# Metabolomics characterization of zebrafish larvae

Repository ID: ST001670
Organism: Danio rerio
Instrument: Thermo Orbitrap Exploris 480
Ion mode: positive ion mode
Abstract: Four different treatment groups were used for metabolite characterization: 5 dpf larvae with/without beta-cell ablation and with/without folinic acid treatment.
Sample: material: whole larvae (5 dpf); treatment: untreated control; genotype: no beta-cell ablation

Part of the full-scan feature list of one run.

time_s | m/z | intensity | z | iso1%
405 | 252.073 | 3.8e5 | - | -
405 | 541.202 | 1.8e5 | - | -
405 | 273.135 | 1.2e5 | - | -
405 | 181.060 | 1.1e5 | - | -
405 | 360.213 | 9.5e4 | - | -
405 | 224.092 | 7.1e5 | - | -
405 | 112.051 | 4.8e5 | - | -
405 | 119.055 | 2.1e5 | - | -
405 | 255.111 | 1.7e5 | - | -
405 | 274.055 | 1.6e5 | - | -
405 | 499.200 | 1.5e5 | - | -
406 | 266.075 | 5.8e5 | 1 | 9
406 | 204.044 | 5.5e5 | - | -
406 | 278.096 | 3.7e5 | - | -
406 | 259.086 | 3.1e5 | - | -
406 | 487.179 | 1.3e5 | - | -
406 | 301.096 | 1.2e5 | - | -
406 | 282.049 | 1.1e5 | - | -
406 | 203.086 | 1.0e5 | - | -
406 | 484.229 | 1.0e5 | - | -
406 | 864.409 | 9.2e4 | - | -
407 | 89.620 | 1.8e5 | - | -
407 | 399.260 | 1.1e5 | - | -
407 | 297.102 | 5.6e5 | 1 | 16
407 | 276.181 | 2.9e5 | 1 | 20
407 | 175.119 | 2.1e5 | - | -
407 | 450.245 | 1.5e5 | - | -
407 | 326.192 | 1.4e5 | 1 | 25
407 | 439.169 | 1.2e5 | - | -
407 | 318.106 | 1.1e5 | - | -
407 | 415.085 | 9.9e4 | - | -
407 | 235.050 | 9.8e4 | - | -
407 | 352.184 | 9.5e4 | - | -
408 | 139.119 | 6.5e5 | - | -
408 | 133.099 | 3.3e5 | - | -
408 | 255.119 | 3.1e5 | - | -
408 | 273.048 | 2.5e5 | - | -
408 | 95.115 | 2.2e5 | - | -
408 | 89.107 | 2.1e5 | - | -
408 | 405.123 | 1.9e5 | 1 | 28
408 | 342.170 | 1.4e5 | - | -
408 | 158.067 | 1.3e5 | - | -
408 | 296.124 | 1.3e5 | - | -
408 | 92.110 | 1.3e5 | - | -
408 | 416.261 | 1.3e5 | - | -
408 | 214.093 | 1.1e5 | - | -
408 | 122.081 | 1.1e5 | - | -
408 | 267.096 | 1.1e5 | - | -
408 | 278.086 | 1.0e5 | - | -
408 | 461.260 | 1.0e5 | - | -
408 | 345.187 | 1.0e5 | - | -
408 | 176.139 | 9.4e4 | - | -
409 | 256.104 | 6.5e5 | 1 | 9
409 | 126.066 | 5.1e5 | - | -
409 | 330.203 | 3.8e5 | 1 | 18
409 | 272.099 | 3.6e5 | - | -
409 | 211.069 | 2.1e5 | - | -
409 | 366.187 | 1.9e5 | - | -
409 | 86.098 | 1.8e5 | - | -
409 | 133.108 | 1.7e5 | - | -
409 | 227.086 | 1.3e5 | - | -
409 | 408.180 | 1.2e5 | - | -
409 | 227.064 | 1.1e5 | - | -
410 | 189.087 | 2.8e5 | - | -
410 | 142.620 | 1.8e5 | - | -
410 | 359.229 | 1.4e5 | - | -
410 | 279.134 | 9.7e4 | - | -
410 | 425.276 | 9.0e4 | - | -
410 | 369.123 | 3.7e5 | 1 | 18
410 | 166.052 | 2.4e5 | - | -
410 | 290.135 | 2.0e5 | - | -
410 | 450.105 | 1.6e5 | - | -
410 | 233.150 | 1.4e5 | - | -
410 | 202.119 | 8.9e4 | - | -
411 | 284.233 | 4.7e5 | 1 | 16
411 | 242.075 | 1.2e5 | - | -
411 | 850.395 | 9.0e4 | - | -
412 | 275.160 | 4.2e5 | 1 | 13
412 | 147.115 | 1.3e5 | - | -
412 | 180.102 | 1.0e5 | - | -
412 | 292.053 | 1.7e5 | - | -
412 | 169.036 | 1.6e5 | - | -
412 | 347.117 | 1.1e5 | - | -
413 | 241.082 | 2.9e5 | 1 | 10
413 | 286.086 | 1.4e5 | - | -
413 | 172.097 | 8.9e4 | - | -
414 | 389.203 | 6.1e5 | 1 | 16
414 | 149.080 | 5.0e5 | - | -
414 | 306.081 | 4.3e5 | 1 | 10
414 | 219.134 | 2.7e5 | - | -
414 | 280.090 | 2.5e5 | - | -
414 | 288.112 | 2.1e5 | - | -
414 | 311.098 | 1.8e5 | - | -
414 | 413.142 | 1.7e5 | - | -
414 | 130.086 | 1.6e5 | - | -
414 | 158.129 | 1.5e5 | - | -
414 | 186.112 | 1.3e5 | - | -
414 | 277.097 | 9.3e4 | - | -
414 | 203.139 | 6.0e5 | 1 | 10
414 | 189.123 | 5.6e5 | - | -
414 | 181.028 | 4.9e5 | - | -
414 | 307.177 | 1.7e5 | - | -
414 | 228.129 | 8.9e4 | - | -
415 | 224.092 | 6.4e5 | 1 | 12
415 | 110.071 | 2.1e5 | - | -
415 | 168.102 | 1.8e5 | - | -
415 | 317.230 | 1.7e5 | - | -
415 | 175.071 | 1.5e5 | - | -
416 | 335.132 | 6.6e5 | - | -
416 | 475.276 | 4.4e5 | 1 | 24
416 | 151.075 | 2.3e5 | - | -
416 | 461.261 | 1.4e5 | - | -
416 | 176.075 | 1.4e5 | - | -
416 | 120.066 | 1.4e5 | - | -
416 | 330.141 | 1.3e5 | - | -
416 | 326.208 | 3.0e5 | - | -
416 | 167.069 | 2.3e5 | - | -
416 | 224.125 | 2.0e5 | - | -
416 | 385.183 | 1.6e5 | - | -
416 | 353.120 | 1.4e5 | - | -
416 | 371.083 | 1.4e5 | - | -
416 | 334.128 | 1.2e5 | - | -
416 | 199.144 | 9.9e4 | - | -
416 | 204.028 | 9.9e4 | - | -
417 | 164.057 | 8.3e5 | 1 | 9
417 | 256.141 | 3.1e5 | - | -
417 | 142.035 | 2.9e5 | - | -
417 | 316.161 | 1.9e5 | - | -
417 | 538.251 | 1.5e5 | - | -
417 | 247.166 | 1.5e5 | - | -
417 | 498.243 | 1.5e5 | - | -
417 | 158.012 | 1.4e5 | - | -
417 | 351.152 | 1.3e5 | - | -
417 | 503.192 | 1.2e5 | - | -
417 | 385.134 | 1.2e5 | - | -
417 | 135.102 | 1.0e5 | - | -
417 | 204.085 | 9.0e4 | - | -
418 | 276.071 | 4.5e5 | - | -
418 | 363.153 | 3.3e5 | - | -
418 | 574.288 | 3.1e5 | 1 | 35
418 | 374.229 | 3.0e5 | - | -
418 | 216.081 | 2.3e5 | - | -
418 | 360.213 | 1.2e5 | - | -
418 | 449.203 | 1.2e5 | - | -
418 | 148.043 | 1.1e5 | - | -
418 | 236.043 | 4.0e5 | - | -
418 | 82.053 | 3.7e5 | - | -
418 | 417.136 | 3.6e5 | 1 | 35
418 | 244.093 | 3.5e5 | - | -
418 | 183.062 | 2.5e5 | - | -
418 | 395.167 | 2.3e5 | - | -
418 | 417.151 | 1.7e5 | - | -
418 | 95.061 | 1.3e5 | - | -
418 | 154.098 | 1.3e5 | - | -
418 | 165.065 | 1.2e5 | - | -
418 | 427.156 | 1.1e5 | - | -
418 | 153.090 | 1.1e5 | - | -
418 | 260.076 | 9.4e4 | - | -
419 | 437.189 | 8.1e5 | 1 | 13
419 | 280.078 | 5.1e5 | - | -
419 | 241.106 | 4.0e5 | - | -
419 | 210.062 | 3.4e5 | - | -
419 | 140.002 | 3.4e5 | - | -
419 | 194.068 | 3.0e5 | - | -
419 | 278.065 | 2.9e5 | - | -
419 | 501.194 | 2.7e5 | - | -
419 | 222.099 | 2.7e5 | - | -
419 | 151.058 | 2.2e5 | - | -
419 | 296.056 | 1.8e5 | - | -
419 | 479.212 | 1.3e5 | - | -
419 | 158.117 | 1.3e5 | - | -
419 | 439.118 | 1.2e5 | - | -
420 | 156.072 | 6.0e5 | - | -
420 | 196.083 | 4.9e5 | - | -
420 | 232.049 | 1.4e5 | - | -
420 | 170.081 | 1.2e5 | - | -
420 | 179.064 | 1.2e5 | - | -
420 | 242.186 | 1.1e5 | - | -
420 | 459.157 | 9.6e4 | - | -
421 | 233.186 | 8.2e5 | - | -
421 | 208.047 | 7.5e5 | - | -
421 | 247.058 | 7.0e5 | - | -
421 | 116.107 | 4.4e5 | - | -
421 | 379.170 | 2.7e5 | - | -
421 | 337.136 | 1.5e5 | - | -
421 | 263.196 | 1.3e5 | - | -
422 | 156.042 | 6.2e5 | - | -
422 | 450.133 | 2.5e5 | - | -
422 | 176.092 | 1.8e5 | - | -
422 | 102.055 | 1.6e5 | - | -
422 | 424.121 | 1.4e5 | - | -
422 | 287.061 | 3.1e5 | - | -
422 | 469.323 | 2.2e5 | - | -
422 | 273.121 | 1.8e5 | - | -
422 | 200.077 | 1.7e5 | - | -
422 | 199.001 | 1.3e5 | - | -
422 | 414.140 | 1.2e5 | - | -
422 | 253.078 | 9.2e4 | - | -
423 | 236.163 | 5.5e5 | - | -
423 | 153.055 | 3.9e5 | - | -
